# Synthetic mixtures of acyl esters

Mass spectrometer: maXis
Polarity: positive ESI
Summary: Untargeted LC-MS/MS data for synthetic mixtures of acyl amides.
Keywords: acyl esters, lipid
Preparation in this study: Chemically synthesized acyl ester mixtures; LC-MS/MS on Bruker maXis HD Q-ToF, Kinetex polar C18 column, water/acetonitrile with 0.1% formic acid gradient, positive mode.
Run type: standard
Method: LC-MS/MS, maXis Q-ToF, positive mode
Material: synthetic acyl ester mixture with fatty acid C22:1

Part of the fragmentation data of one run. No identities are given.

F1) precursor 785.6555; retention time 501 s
strong (>30%): 785.663
medium (5-30%): 601.523 602.520 615.537 643.562

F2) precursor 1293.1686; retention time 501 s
strong (>30%): 657.577 658.582
medium (5-30%): 659.586

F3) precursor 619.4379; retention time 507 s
strong (>30%): 619.437
medium (5-30%): 617.430

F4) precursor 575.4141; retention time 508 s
strong (>30%): 575.411
medium (5-30%): 572.497 573.507
weak (<5%): 573.356 573.410

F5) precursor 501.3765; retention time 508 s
strong (>30%): 501.376

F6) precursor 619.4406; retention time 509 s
strong (>30%): 619.435
medium (5-30%): 193.081 209.080 617.475

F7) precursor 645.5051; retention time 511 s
strong (>30%): 645.504
medium (5-30%): 307.187 310.309 475.376
weak (<5%): 308.196 476.375 643.583

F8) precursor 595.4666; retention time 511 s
strong (>30%): 383.289
medium (5-30%): 257.151 384.292 595.471
weak (<5%): 385.295

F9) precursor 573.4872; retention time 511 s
strong (>30%): 572.502 573.485
medium (5-30%): 573.407

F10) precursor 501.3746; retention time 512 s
strong (>30%): 501.378

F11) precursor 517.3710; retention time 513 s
strong (>30%): 517.369
medium (5-30%): 515.363

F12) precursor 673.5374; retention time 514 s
strong (>30%): 670.610 673.537
medium (5-30%): 332.291 333.296 335.217 517.422 531.431 671.544 671.615

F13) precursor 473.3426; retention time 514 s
strong (>30%): 473.346
medium (5-30%): 473.281

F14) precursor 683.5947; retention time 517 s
strong (>30%): 683.595
medium (5-30%): 345.273

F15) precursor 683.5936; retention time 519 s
strong (>30%): 683.595
medium (5-30%): 345.278
weak (<5%): 197.076 267.119 346.279 361.302 641.547 642.555

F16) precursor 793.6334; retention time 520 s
strong (>30%): 455.314 793.632
medium (5-30%): 456.316 457.320 473.323

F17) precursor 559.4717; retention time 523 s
strong (>30%): 559.470
medium (5-30%): 503.299 557.425

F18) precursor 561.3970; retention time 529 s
strong (>30%): 561.396
medium (5-30%): 559.383

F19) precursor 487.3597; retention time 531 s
strong (>30%): 487.361

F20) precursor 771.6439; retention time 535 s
strong (>30%): 771.648
medium (5-30%): 503.406
weak (<5%): 434.330 517.435 518.426 574.488

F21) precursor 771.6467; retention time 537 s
strong (>30%): 771.648
medium (5-30%): 433.325 517.422
weak (<5%): 283.113 559.471 573.489

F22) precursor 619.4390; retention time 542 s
strong (>30%): 619.436
medium (5-30%): 617.407
weak (<5%): 329.159

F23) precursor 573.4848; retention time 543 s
strong (>30%): 573.486
weak (<5%): 209.078

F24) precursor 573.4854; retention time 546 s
strong (>30%): 573.485
medium (5-30%): 181.084 209.083

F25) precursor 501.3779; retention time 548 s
strong (>30%): 501.372
weak (<5%): 251.121 499.371

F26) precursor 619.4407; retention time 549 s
strong (>30%): 619.437
medium (5-30%): 616.544 617.424

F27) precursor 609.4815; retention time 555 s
strong (>30%): 383.288 609.484
medium (5-30%): 384.295 606.427 607.429

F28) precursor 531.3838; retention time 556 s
strong (>30%): 531.384

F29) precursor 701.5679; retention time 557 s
strong (>30%): 701.569
medium (5-30%): 363.248 364.244 503.410 531.452 698.652 699.637

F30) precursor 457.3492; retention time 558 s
strong (>30%): 457.347
medium (5-30%): 455.344
weak (<5%): 239.088
